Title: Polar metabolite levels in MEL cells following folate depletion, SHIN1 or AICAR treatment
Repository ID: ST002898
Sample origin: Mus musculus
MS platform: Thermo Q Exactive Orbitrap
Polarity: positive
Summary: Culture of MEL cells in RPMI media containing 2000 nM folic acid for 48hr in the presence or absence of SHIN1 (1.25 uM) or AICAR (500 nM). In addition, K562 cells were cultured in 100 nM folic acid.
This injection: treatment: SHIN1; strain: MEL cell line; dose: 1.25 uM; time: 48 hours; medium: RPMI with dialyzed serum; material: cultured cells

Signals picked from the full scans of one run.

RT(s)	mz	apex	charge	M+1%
825	175.110	6.7e5	-	-
827	175.107	3.1e5	-	-
827	175.132	2.6e5	-	-
830	175.111	1.0e6	-	-
830	144.982	2.9e5	-	-
831	177.123	5.8e5	-	-
831	779.886	3.3e5	-	-
831	245.113	2.8e5	-	-
831	173.104	2.7e5	-	-
831	131.101	2.4e5	-	-
833	158.093	1.1e6	1	8
833	116.071	7.1e5	-	-
833	203.223	3.1e5	-	-
833	146.093	2.3e5	-	-
833	219.109	2.2e5	-	-
834	197.101	1.1e6	-	-
834	386.207	9.6e5	1	16
834	184.130	6.2e5	-	-
834	349.231	2.2e5	1	5
836	396.215	2.3e5	-	-
837	138.106	1.4e6	-	-
837	175.112	9.7e5	-	-
837	112.087	7.8e5	-	-
837	70.065	6.5e5	-	-
837	136.103	5.4e5	-	-
837	145.109	4.9e5	-	-
837	219.083	4.6e5	-	-
837	779.429	4.1e5	-	-
837	129.114	3.8e5	-	-
837	174.088	3.5e5	-	-
837	612.910	3.1e5	-	-
837	120.095	3.1e5	-	-
839	184.124	1.9e6	-	-
839	270.148	2.7e5	-	-
839	167.104	2.2e5	-	-
839	511.098	2.2e5	1	11
840	207.109	2.2e5	-	-
842	481.088	3.4e5	-	-
843	175.127	6.9e5	-	-
845	113.071	4.9e5	-	-
847	258.110	2.3e5	-	-
849	287.244	2.2e5	-	-
853	659.671	2.2e5	-	-
864	156.077	3.6e5	-	-
885	252.163	1.2e6	2	22
922	89.107	1.3e6	1	5
922	72.081	1.1e6	-	-
922	164.067	3.1e5	1	13
931	119.082	5.2e5	1	5
931	147.077	2.5e5	-	-
949	104.071	8.8e5	-	-
988	163.072	1.0e6	1	7
988	128.107	6.6e5	-	-
988	172.133	2.3e5	-	-
1009	72.081	1.0e6	-	-
1018	75.055	1.0e6	-	-
1036	143.040	4.3e5	-	-
1036	105.066	4.3e5	-	-
1047	165.087	1.0e6	1	7
1051	72.081	8.2e5	-	-
1051	250.051	3.3e5	1	9
1055	234.077	2.0e6	1	8
1057	130.958	7.2e5	-	-
1057	140.972	4.9e5	-	-
1057	128.992	2.4e5	-	-
1058	186.944	4.0e5	-	-
1058	180.964	3.9e5	-	-
1060	128.948	1.1e6	-	-
1060	128.945	3.8e5	-	-
1060	166.975	2.9e5	-	-
1060	226.937	2.8e5	-	-
1063	128.937	2.6e5	-	-
1065	128.943	2.8e5	-	-
1065	484.896	2.7e5	-	-
1065	286.928	2.6e5	-	-
1066	292.908	2.4e5	-	-
1067	655.833	4.9e5	-	-
1067	426.868	3.6e5	-	-
1068	275.914	2.0e6	-	-
1068	769.812	1.1e6	-	-
1068	212.033	8.2e5	-	-
1068	778.830	7.1e5	-	-
1068	656.802	6.1e5	-	-
1068	382.879	6.0e5	-	-
1068	895.786	5.6e5	-	-
1068	404.887	4.8e5	-	-
1068	442.901	3.6e5	-	-
1068	862.812	3.1e5	-	-
1068	834.287	2.3e5	-	-
1068	644.340	2.3e5	-	-
1070	128.949	1.9e6	-	-
1070	906.777	1.8e6	1	12
1070	764.739	1.4e6	-	-
1070	236.922	1.4e6	-	-
1070	234.930	6.9e5	-	-
1070	645.811	5.3e5	-	-
1070	932.704	5.3e5	-	-
1070	848.721	3.8e5	-	-
1070	625.802	3.7e5	-	-
1070	717.832	3.4e5	-	-
1070	959.757	3.4e5	-	-
1070	824.767	3.1e5	-	-
1070	488.869	2.5e5	-	-
1070	128.937	2.4e5	-	-
1070	697.322	2.3e5	-	-
1070	532.833	2.2e5	-	-
1070	274.890	2.4e5	-	-
1071	130.958	2.0e6	-	-
1071	665.821	1.4e6	-	-
1071	541.820	1.3e6	1	7
1071	539.848	1.2e6	-	-
1071	864.785	1.2e6	-	-
1071	707.811	1.0e6	-	-
1071	727.821	1.0e6	-	-
1071	780.803	1.0e6	-	-
1071	497.856	1.0e6	-	-
1071	811.804	9.6e5	1	17
1071	528.857	9.4e5	-	-
1071	634.820	8.8e5	-	-
1071	499.828	8.1e5	-	-
1071	603.820	8.1e5	-	-
1071	802.785	7.5e5	-	-
1071	561.829	6.7e5	-	-
1071	886.767	6.3e5	-	-
1071	990.759	5.9e5	-	-
1071	897.758	5.6e5	-	-
1071	594.803	5.5e5	-	-
1071	813.776	5.2e5	-	-
1071	954.685	5.2e5	-	-
1071	517.865	5.0e5	-	-
1071	170.950	4.4e5	-	-
1071	659.778	4.4e5	-	-
1071	870.703	3.8e5	-	-
1071	700.767	3.6e5	-	-
1071	549.869	3.5e5	-	-
1071	663.848	3.4e5	-	-
1071	815.748	3.3e5	-	-
1071	793.766	3.3e5	-	-
1071	751.775	3.3e5	-	-
1071	910.723	3.3e5	-	-
1071	939.750	2.8e5	-	-
1071	526.832	2.6e5	-	-
1071	907.278	2.6e5	2	86
1071	292.921	2.4e5	-	-
1071	354.895	1.8e6	-	-
1072	782.776	2.0e6	-	-
1072	760.793	1.6e6	-	-
1072	685.829	1.3e6	-	-
1072	601.848	1.2e6	-	-
1072	643.839	1.2e6	-	-
1072	696.821	1.2e6	-	-
1072	928.759	1.1e6	-	-
1072	612.838	1.0e6	-	-
1072	342.886	8.6e5	-	-
1072	550.839	8.4e5	-	-
1072	968.778	8.2e5	-	-
1072	674.838	8.0e5	-	-
1072	853.794	8.0e5	-	-
1072	875.776	7.3e5	-	-
1072	605.792	6.8e5	-	-
1072	833.786	6.4e5	-	-
1072	758.821	6.2e5	-	-
1072	583.811	5.4e5	-	-
1072	169.949	5.3e5	-	-
1072	729.793	5.2e5	-	-
1072	477.847	4.9e5	-	-
1072	320.904	4.2e5	-	-
1072	711.756	3.7e5	-	-
1072	91.717	3.3e5	-	-
1072	781.305	3.3e5	-	-
1072	762.765	2.9e5	-	-
1072	613.340	2.8e5	-	-
1072	602.349	2.7e5	-	-
1072	805.760	2.6e5	-	-
1072	572.806	2.6e5	-	-
1072	926.786	2.4e5	-	-
1072	106.972	2.3e5	-	-
1073	398.885	1.2e6	-	-
1073	358.918	1.2e6	-	-
1073	393.864	8.2e5	-	-
1073	466.856	7.8e5	-	-
1073	413.861	5.7e5	-	-
1073	413.266	2.4e5	-	-
1074	800.812	1.9e6	-	-
1074	884.795	1.5e6	-	-
1074	698.766	1.4e6	-	-
1074	610.865	1.2e6	-	-
1074	844.776	1.1e6	-	-
1074	742.757	9.8e5	-	-
1074	749.802	8.0e5	-	-
1074	917.767	5.5e5	-	-
1074	488.840	5.3e5	-	-
1074	667.794	5.1e5	-	-
1074	771.785	4.5e5	-	-
1074	740.785	3.7e5	-	-
1074	102.974	3.6e5	-	-
1074	709.783	3.5e5	-	-
1074	705.839	2.9e5	-	-
1074	656.833	2.7e5	-	-
1074	854.295	2.7e5	-	-
